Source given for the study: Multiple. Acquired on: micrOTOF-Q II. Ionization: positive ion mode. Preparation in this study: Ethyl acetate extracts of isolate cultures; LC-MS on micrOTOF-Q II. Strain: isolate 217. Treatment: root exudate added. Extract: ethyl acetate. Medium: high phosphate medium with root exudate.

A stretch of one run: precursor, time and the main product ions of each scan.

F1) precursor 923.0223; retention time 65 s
Mass|rel. int.
923.022|100.0
677.989|79.5
789.997|77.5
565.974|45.9
678.980|29.5
321.931|26.6
545.961|24.2
247.934|20.5
319.931|20.5
259.951|20.1
454.952|20.1
413.938|18.9
341.930|17.2
657.978|15.2
543.961|14.7
250.910|14.3
229.922|13.9
361.945|11.9
453.957|11.9
655.977|11.9
433.941|11.1
299.934|10.7
350.980|10.7
317.938|10.2
342.945|10.2

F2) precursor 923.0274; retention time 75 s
Mass|rel. int.
789.991|100.0
453.956|64.9
657.968|64.9
677.979|64.4
545.957|43.5
321.926|36.7
563.971|30.9
565.949|30.4
341.932|29.9
248.912|23.0
714.070|23.0
319.928|22.5
791.015|21.5
584.952|16.7
566.936|14.7

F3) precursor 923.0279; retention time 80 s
Mass|rel. int.
789.981|100.0
321.921|53.7
790.978|45.0
677.973|40.9
545.934|35.5
453.945|26.8
565.964|25.9
341.934|25.0
678.975|20.9
319.932|20.0
433.936|20.0
247.932|19.5
454.943|19.1
566.951|19.1
431.951|17.7
434.949|16.8
657.971|15.0
339.944|14.5
807.990|14.5

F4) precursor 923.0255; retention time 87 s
Mass|rel. int.
923.015|100.0
789.988|89.3
677.969|61.9
453.945|36.3
339.945|31.5
321.932|31.1
657.967|27.0
299.925|20.4
678.961|19.6
565.958|18.5
277.937|16.3
341.933|14.8
880.158|14.8
898.464|14.8
433.942|14.5
790.998|11.9
769.971|11.5
238.959|10.7

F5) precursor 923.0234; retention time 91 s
Mass|rel. int.
789.990|100.0
677.972|66.5
923.014|65.1
565.959|33.8
321.927|27.3
678.972|21.9
545.969|18.3
247.932|17.3
657.965|17.3
433.949|16.5
675.984|15.1
256.966|14.7
791.990|14.4
319.929|13.7
453.945|13.7
544.962|13.3
563.982|12.9
790.984|11.9
409.955|10.8
543.960|9.7

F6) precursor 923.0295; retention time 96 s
Mass|rel. int.
789.997|100.0
677.971|84.2
565.965|60.0
321.928|34.7
319.937|33.7
341.942|33.2
790.985|32.1
563.971|25.3
267.015|24.2
433.964|24.2
229.919|23.2
454.937|21.6
543.956|21.1
453.947|17.9
175.986|16.3
431.953|15.3
451.956|14.2
678.970|13.7
792.003|13.2

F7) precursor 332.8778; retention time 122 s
Mass|rel. int.
216.126|100.0
202.109|78.0
159.069|40.8
143.093|39.8
145.051|22.6
123.119|17.1
227.142|16.8
250.155|16.5
245.150|14.8
294.920|14.8
190.126|14.6
324.219|14.6
217.130|11.8
184.138|10.6
276.918|10.5
284.187|9.2
228.152|8.3
156.099|7.8
203.118|7.4
124.122|7.3
291.207|6.6
193.144|6.5
304.207|6.1
176.095|6.0
312.940|5.8
290.909|5.4
120.066|5.3
299.904|5.3

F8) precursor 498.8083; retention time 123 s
Mass|rel. int.
284.687|100.0
391.750|75.4
216.127|69.0
498.809|39.3
202.110|29.2
285.187|28.6
485.286|28.0
392.254|26.6
291.192|24.6
298.199|24.4
392.747|22.8
284.189|16.3
123.117|14.1
227.150|13.1
324.220|11.5
166.160|10.3
242.141|10.3
416.242|10.3
494.275|10.3
487.775|9.7
327.228|9.5
447.467|8.7
250.156|7.9
311.882|7.9
392.485|7.9
263.177|7.7
378.246|7.7
367.283|7.3

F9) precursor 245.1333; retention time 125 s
Mass|rel. int.
154.076|100.0
120.080|61.9
121.084|22.5
153.071|18.9
155.073|18.7
217.137|17.0
172.110|15.2
148.081|11.6
187.900|8.9
178.897|7.7
131.050|5.5

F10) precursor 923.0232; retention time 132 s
Mass|rel. int.
789.989|100.0
923.010|97.4
565.971|63.8
677.976|54.9
453.952|27.7
675.960|25.9
413.945|21.7
545.958|20.8
778.132|20.8
321.930|20.0
655.680|17.9
678.980|17.9
561.990|16.6
451.948|14.5
566.947|13.6
790.987|11.5
543.966|10.6

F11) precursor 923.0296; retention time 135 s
Mass|rel. int.
789.989|100.0
677.972|40.7
453.948|35.1
250.912|33.8
433.944|25.5
321.932|24.2
790.996|22.1
566.961|16.9
319.935|13.4
431.933|13.0
482.976|12.6
351.970|11.7
454.881|11.7
657.958|11.3

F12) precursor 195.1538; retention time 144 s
Mass|rel. int.
166.111|100.0
151.087|88.4
195.152|76.4
152.090|18.9
153.104|13.3
165.107|12.1
137.072|9.9
174.980|8.6
167.116|6.8
156.966|5.9
180.128|5.2
138.083|4.1
108.940|3.7
111.091|3.2
138.017|3.2
177.135|3.1
154.111|2.9
124.066|2.8
127.082|2.8
139.094|2.2
138.953|2.1

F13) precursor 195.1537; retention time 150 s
Mass|rel. int.
166.111|100.0
151.085|89.4
165.104|15.6
167.116|15.3
156.960|13.8
174.985|13.7
152.089|11.8
123.089|9.2
139.086|6.9
163.975|5.8
191.957|5.8
131.009|5.5
138.949|5.3
192.978|5.2
161.110|4.2

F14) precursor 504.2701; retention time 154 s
Mass|rel. int.
486.250|100.0
487.253|35.3
468.242|21.3
469.246|13.8
488.288|13.4
442.266|12.2
422.228|10.3
425.250|8.5
424.259|8.4
412.289|7.9
451.232|7.5
440.249|7.3
458.262|6.6
495.759|6.4
413.289|6.1
395.696|5.7
331.983|5.5
472.290|5.5
295.178|5.4
455.766|5.2
440.425|5.0
500.868|5.0
270.086|4.9
484.200|4.9
450.243|4.8
419.206|4.5
337.240|4.0
406.243|4.0

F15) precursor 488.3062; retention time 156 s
Mass|rel. int.
488.300|100.0
428.845|16.0
470.292|11.5
374.818|8.4
392.828|7.0
332.864|5.0
452.271|4.8
368.885|4.5
413.271|4.5
410.848|4.3
355.127|3.9
314.860|3.7
446.858|3.7
342.968|3.5
414.266|3.5
316.353|3.3
256.088|3.2
334.871|3.2
466.853|3.1
350.888|2.7
411.834|2.7
465.819|2.5
376.827|2.4
386.896|2.3
472.312|2.3
337.256|2.2
416.856|2.2

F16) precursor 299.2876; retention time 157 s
Mass|rel. int.
240.235|100.0
282.254|52.4
239.250|18.0
241.239|17.1
283.260|13.0
257.260|8.6
186.187|7.4
151.148|6.6
114.102|6.1
131.129|2.3
110.108|2.2

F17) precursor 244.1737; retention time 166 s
Mass|rel. int.
244.171|100.0
159.070|17.3
172.078|7.0
160.071|5.2
186.905|3.0
164.903|2.4

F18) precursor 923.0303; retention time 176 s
Mass|rel. int.
789.986|100.0
677.981|90.1
565.960|65.9
453.952|47.5
454.942|39.0
438.197|36.9
791.020|31.2
321.935|29.1
566.970|29.1
678.973|29.1
769.994|27.0
413.947|26.2
545.961|24.8
675.985|21.3
657.987|20.6
431.946|19.2
563.973|19.2

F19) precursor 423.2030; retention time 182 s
Mass|rel. int.
423.203|100.0
150.127|13.3
318.875|7.8
323.836|6.8
313.211|6.5
328.869|5.8
283.824|5.2
293.823|5.2
354.893|4.2
353.852|3.8
355.101|3.3
277.860|3.2
331.207|3.2

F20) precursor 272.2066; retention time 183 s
Mass|rel. int.
272.203|100.0
270.187|22.6
159.070|7.2
184.076|5.3
172.076|3.9
185.085|3.1
186.090|2.2
173.083|1.5
160.075|1.2

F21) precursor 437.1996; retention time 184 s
Mass|rel. int.
437.195|100.0
303.128|10.0
378.865|4.8
404.496|3.9
379.829|3.3
293.856|3.3
322.106|3.3
295.145|2.9
343.174|2.7
360.862|2.7
396.886|2.7
304.124|2.2

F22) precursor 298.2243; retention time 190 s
Mass|rel. int.
172.075|100.0
159.070|87.5
296.203|59.8
283.026|50.0
173.087|41.3
160.078|31.5
266.952|27.2
143.103|23.4
270.914|21.7
265.022|20.1
158.060|16.3
248.982|16.3
186.926|14.7

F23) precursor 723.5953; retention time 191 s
Mass|rel. int.
340.321|100.0
283.264|39.0
341.324|30.0
723.590|29.6
302.196|27.2
366.337|12.0
540.410|10.2
184.177|9.0
424.286|6.3
303.191|6.1
437.187|4.9

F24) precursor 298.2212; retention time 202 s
Mass|rel. int.
159.072|100.0
263.964|80.5
173.051|61.0

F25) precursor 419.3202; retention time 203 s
Mass|rel. int.
321.150|100.0
146.980|26.7
283.261|26.7
306.883|25.5
341.328|24.2
203.043|16.2
306.027|16.2

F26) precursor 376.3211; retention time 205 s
Mass|rel. int.
368.351|100.0
311.295|83.4
302.201|29.2
369.351|19.8
123.117|13.6
303.197|13.3
312.300|8.2
370.349|7.3
268.873|7.0
285.189|6.9
328.329|6.3
134.062|5.9
372.203|5.4
258.179|4.1

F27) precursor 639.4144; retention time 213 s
Mass|rel. int.
639.413|100.0
331.231|7.6
426.006|6.9
388.816|6.2
553.302|6.2
371.183|4.5

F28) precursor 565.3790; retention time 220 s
Mass|rel. int.
368.353|100.0
311.297|58.0
565.373|17.2
369.356|8.5
394.366|6.4
123.119|6.3
312.304|3.5
328.317|2.1

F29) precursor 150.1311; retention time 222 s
Mass|rel. int.
150.129|100.0
135.105|59.2
134.099|10.3
136.107|5.6
120.086|2.0

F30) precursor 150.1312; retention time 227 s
Mass|rel. int.
150.129|100.0
135.105|74.8
134.095|12.9
136.110|3.4
120.073|2.1

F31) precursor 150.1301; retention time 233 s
Mass|rel. int.
150.130|100.0
135.105|52.4
136.109|11.0
134.099|10.7
120.077|6.1

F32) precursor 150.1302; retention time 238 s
Mass|rel. int.
150.129|100.0
135.106|80.9
136.106|9.2
134.099|8.2
120.008|2.8
121.085|2.5
120.081|2.2

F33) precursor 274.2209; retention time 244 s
Mass|rel. int.
274.220|100.0
258.190|16.7
259.195|10.8
260.195|3.1
244.167|1.4

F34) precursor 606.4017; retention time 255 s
Mass|rel. int.
606.395|100.0
604.390|4.9
603.454|4.5
604.889|3.1
191.102|2.7
603.306|2.7
565.417|1.8
390.836|1.7

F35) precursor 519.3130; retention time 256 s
Mass|rel. int.
519.307|100.0
516.278|9.5
244.144|4.1
421.302|3.6

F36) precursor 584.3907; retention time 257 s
Mass|rel. int.
584.384|100.0
582.372|4.1
582.586|4.1
498.305|2.8
301.215|2.7
293.184|2.3
541.441|2.1
330.896|1.9
581.346|1.8

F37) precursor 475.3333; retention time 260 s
Mass|rel. int.
362.189|100.0
306.127|48.9
475.328|45.7
250.065|24.9
363.190|24.3
418.257|23.2
307.127|16.7
473.362|7.9
364.190|7.5
472.757|7.2
419.258|6.0
331.224|4.8
433.240|4.0
251.069|3.3
472.323|2.9
472.491|2.7

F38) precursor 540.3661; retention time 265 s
Mass|rel. int.
497.277|100.0
498.282|28.5
441.211|24.2
499.282|9.8
496.294|8.3
442.223|3.9
538.300|3.7
538.533|3.6
537.410|3.1
533.468|2.9
501.240|2.1
538.427|2.1

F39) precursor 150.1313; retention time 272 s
Mass|rel. int.
150.129|100.0
135.105|70.0
136.108|15.9
134.095|8.9
120.084|3.0
121.089|2.1
148.113|1.7

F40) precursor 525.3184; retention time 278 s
Mass|rel. int.
275.120|100.0
481.286|63.9
229.147|53.0
276.129|48.2
482.291|44.6
322.859|42.2
523.287|39.8
455.280|37.4

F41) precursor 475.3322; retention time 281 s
Mass|rel. int.
472.478|100.0
435.281|98.8
363.170|73.3
472.747|55.8
455.282|39.5
472.276|33.7
437.282|31.4

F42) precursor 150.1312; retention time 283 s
Mass|rel. int.
150.129|100.0
135.103|59.9
134.094|9.7
136.108|4.8
148.111|2.8
120.080|2.5
122.092|2.3

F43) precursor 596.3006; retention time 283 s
Mass|rel. int.
596.297|100.0
497.279|7.0
441.217|4.4
498.284|2.6
499.292|1.3
340.357|1.1
594.607|1.1
311.299|0.9
150.135|0.8
442.219|0.8
515.299|0.6
553.433|0.6

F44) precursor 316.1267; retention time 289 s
Mass|rel. int.
260.061|100.0
316.125|92.3
300.234|20.1
262.056|19.9
261.062|17.4
301.246|15.6
163.111|10.5
197.085|9.9
154.014|8.9
272.061|5.7
233.057|4.5
300.086|3.9
302.249|3.8
135.111|3.7
266.132|3.7
284.207|3.7
287.104|2.9
302.088|2.7
257.095|2.5

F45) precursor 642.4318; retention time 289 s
Mass|rel. int.
642.425|100.0
640.415|2.7
639.423|2.6
640.900|2.0
260.133|1.6
169.118|1.4
155.096|1.3
307.227|1.2
601.447|1.1
558.454|1.0
613.403|0.9
329.237|0.8

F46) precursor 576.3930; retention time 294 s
Mass|rel. int.
573.523|100.0
574.517|81.1
535.388|45.0
533.325|29.7
210.124|28.8

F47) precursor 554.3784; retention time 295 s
Mass|rel. int.
551.323|100.0
552.337|60.2
552.525|16.3
150.127|11.2
311.300|10.0
548.891|8.0
495.298|7.8
471.526|7.1
485.363|7.0
270.295|6.5
353.317|6.5
442.020|6.5
480.803|6.5
216.926|6.3

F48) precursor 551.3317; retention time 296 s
Mass|rel. int.
413.271|100.0
551.338|97.4
161.110|42.7
414.264|28.6
270.278|27.8
309.278|25.2
549.346|23.5
449.747|21.8
384.869|16.2
509.322|14.5
507.312|12.8
427.281|12.4
548.507|11.5

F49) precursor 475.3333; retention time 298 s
Mass|rel. int.
475.328|100.0
472.479|20.5
473.270|15.8
473.386|12.4
306.146|12.0
413.266|12.0
361.201|11.8
437.291|10.7
435.296|7.6
472.765|6.2
446.274|6.0
433.321|5.5
472.306|5.1
445.287|4.9
305.135|4.5

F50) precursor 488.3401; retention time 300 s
Mass|rel. int.
449.279|100.0
485.790|78.4
447.264|73.9
484.281|72.7
486.495|64.8
485.308|51.2
347.184|48.9
485.477|45.5
308.908|37.5
483.303|36.4
451.297|33.0

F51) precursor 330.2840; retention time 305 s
Mass|rel. int.
330.281|100.0
314.251|14.1
315.255|8.9
300.239|2.8
298.222|2.7
